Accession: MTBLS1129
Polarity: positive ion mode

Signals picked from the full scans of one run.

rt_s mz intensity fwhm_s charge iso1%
234 786.599 9.9e3 7 - -
234 550.854 7.0e3 2 2 69
235 563.349 9.0e3 2 - -
235 561.857 8.2e3 2 2 72
235 808.580 5.6e3 11 - -
235 562.110 9.7e3 2 - -
235 414.336 8.5e3 2 - -
235 563.098 7.9e3 2 2 70
235 574.354 8.7e3 2 - -
235 279.096 8.1e3 3 - -
235 572.863 7.9e3 2 - -
235 574.105 7.8e3 2 2 83
235 774.698 5.5e3 3 - -
236 573.116 1.1e4 2 - -
236 584.124 1.1e4 2 - -
236 585.110 9.0e3 2 - -
236 772.482 6.8e3 2 3 147
236 908.738 1.1e4 2 2 78
236 585.360 9.8e3 2 - -
236 583.871 8.2e3 2 2 97
236 782.564 1.3e4 14 - -
236 595.128 1.1e4 2 - -
236 596.366 1.1e4 2 - -
236 594.877 8.8e3 2 2 89
236 596.116 8.4e3 2 2 77
236 834.375 6.5e3 3 - -
237 883.529 5.7e3 4 - -
237 605.886 1.2e4 2 2 75
237 607.124 8.9e3 2 2 87
237 606.139 1.4e4 2 - -
237 607.373 1.1e4 2 - -
237 799.126 7.9e3 3 - -
237 816.843 6.8e3 2 - -
238 618.382 1.5e4 1 - -
238 617.141 1.4e4 2 - -
238 618.128 1.1e4 2 - -
238 759.571 9.8e3 25 - -
238 946.567 6.9e3 3 - -
238 760.582 2.9e4 19 - -
238 616.888 1.1e4 2 2 99
238 628.149 1.5e4 2 2 42
238 629.389 1.2e4 2 - -
238 629.137 1.1e4 2 2 76
238 723.384 6.2e3 2 - -
239 841.284 1.8e4 4 - -
239 627.899 1.3e4 2 2 80
239 658.880 7.5e3 2 - -
239 639.153 1.7e4 2 - -
239 640.393 1.4e4 2 - -
239 638.905 1.4e4 2 2 79
239 640.145 1.1e4 1 2 81
239 515.921 8.9e3 1 - -
239 515.719 6.6e3 2 - -
239 639.656 6.3e3 1 - -
239 847.834 6.0e3 2 - -
239 651.651 1.2e4 2 - -
239 523.738 8.1e3 2 - -
239 861.202 7.6e3 3 - -
239 523.937 7.0e3 2 - -
239 650.662 6.5e3 2 - -
240 650.163 1.8e4 2 - -
240 651.399 1.6e4 2 - -
240 649.911 1.3e4 2 2 107
240 524.727 1.3e4 2 - -
240 890.890 1.1e4 3 - -
240 761.585 9.9e3 5 - -
240 525.719 8.5e3 2 - -
240 652.646 7.6e3 2 - -
240 652.394 6.6e3 2 - -
240 525.519 6.4e3 2 - -
240 662.407 1.9e4 2 - -
240 660.917 1.6e4 2 2 113
240 662.156 1.5e4 2 2 94
240 533.331 1.3e4 2 - -
240 533.733 1.2e4 2 - -
240 532.543 1.2e4 2 - -
240 532.741 1.1e4 1 - -
240 661.668 8.8e3 1 - -
240 875.209 8.1e3 1 3 125
240 530.125 6.7e3 1 - -
240 877.196 6.1e3 2 - -
240 656.908 5.6e3 3 - -
240 533.932 5.5e3 1 - -
240 673.415 2.3e4 2 - -
240 541.349 1.9e4 2 - -
240 542.538 1.7e4 2 - -
240 671.928 1.6e4 2 2 120
240 533.535 1.5e4 2 - -
240 543.328 1.4e4 2 - -
240 541.146 1.3e4 2 - -
240 543.129 1.2e4 2 - -
240 663.650 1.0e4 2 - -
240 532.344 8.7e3 1 - -
240 889.882 8.5e3 3 3 144
240 272.936 6.1e3 4 - -
241 672.176 2.7e4 2 - -
241 542.339 2.3e4 2 - -
241 542.135 1.9e4 2 - -
241 673.161 1.9e4 2 2 88
241 541.547 1.3e4 2 - -
241 841.447 1.2e4 3 - -
241 674.659 1.0e4 2 - -
241 674.407 9.0e3 2 - -
241 538.932 8.1e3 2 - -
241 891.872 7.7e3 2 - -
241 279.096 4.5e4 2 - -
241 198.941 1.6e4 1 - -
241 231.908 8.3e3 5 - -
241 551.142 2.9e4 2 - -
241 683.181 2.8e4 2 - -
241 550.152 2.5e4 2 - -
241 684.420 2.5e4 2 - -
241 550.942 2.2e4 2 - -
241 551.343 1.9e4 2 - -
241 684.169 1.9e4 2 2 90
241 682.931 1.8e4 2 2 125
241 549.952 1.7e4 2 - -
241 551.938 1.5e4 2 - -
241 550.355 1.5e4 2 - -
241 685.665 1.3e4 2 - -
241 756.550 1.2e4 3 - -
241 683.682 1.0e4 2 - -
241 551.544 1.0e4 2 - -
241 904.556 1.0e4 2 3 124
241 547.737 9.9e3 2 - -
241 906.544 9.7e3 2 - -
241 684.919 9.0e3 2 - -
241 552.920 6.2e3 2 - -
242 559.948 4.5e4 2 - -
242 694.188 3.7e4 2 2 42
242 558.960 3.5e4 2 - -
242 559.745 3.3e4 2 - -
242 695.425 3.3e4 2 - -
242 560.149 3.2e4 2 - -
242 560.943 2.8e4 2 - -
242 694.439 2.8e4 2 - -
242 558.758 2.5e4 2 - -
242 695.175 2.4e4 2 2 101
242 560.743 2.3e4 2 - -
242 696.676 1.5e4 2 - -
242 919.901 1.4e4 2 - -
242 695.929 1.2e4 2 - -
242 696.922 1.2e4 1 - -
242 559.360 1.2e4 2 - -
242 920.891 8.6e3 2 3 121
242 906.881 7.2e3 3 - -
242 690.185 6.4e3 2 - -
242 559.553 5.9e3 2 - -
242 567.761 5.4e4 2 - -
242 568.952 5.1e4 2 - -
242 705.193 4.6e4 2 - -
242 568.551 4.5e4 2 - -
242 567.966 3.6e4 2 - -
242 567.566 3.5e4 2 - -
242 704.941 3.2e4 2 - -
242 569.948 3.0e4 2 - -
242 569.157 2.3e4 2 - -
242 705.700 1.9e4 3 - -
242 568.161 1.8e4 2 - -
242 564.355 1.8e4 2 - -
242 565.346 1.8e4 1 - -
242 935.899 1.6e4 2 - -
242 933.910 1.4e4 2 3 181
242 564.557 1.4e4 1 - -
242 565.547 1.2e4 1 - -
242 936.230 1.1e4 2 - -
242 700.935 1.1e4 2 - -
242 722.247 9.0e3 4 - -
242 570.929 8.5e3 2 - -
242 571.130 6.9e3 1 - -
242 570.329 6.3e3 2 - -
242 573.731 6.1e3 2 - -
242 787.619 5.8e3 3 - -
242 708.911 5.8e3 1 - -
242 706.432 3.3e4 2 2 43
242 569.547 3.0e4 2 - -
242 706.180 2.8e4 2 2 104
242 717.194 2.7e4 2 2 123
242 577.959 2.7e4 2 - -
242 573.160 1.9e4 2 - -
242 578.953 1.7e4 2 - -
242 573.951 1.5e4 1 - -
242 707.421 1.3e4 2 - -
242 573.361 1.2e4 2 - -
242 572.960 1.1e4 1 - -
242 570.529 1.0e4 2 - -
242 934.380 7.8e3 3 - -
242 579.134 6.9e3 1 - -
242 582.533 6.4e3 2 - -
243 717.438 4.8e4 2 - -
243 716.199 4.7e4 2 2 45
243 578.549 4.7e4 1 1 32
243 576.367 4.5e4 2 - -
243 576.768 4.4e4 2 - -
243 578.352 3.6e4 2 - -
243 578.755 3.4e4 2 - -
243 715.949 3.0e4 2 2 125
243 948.585 1.9e4 2 3 152
243 717.942 1.8e4 2 - -
243 950.574 1.7e4 2 - -
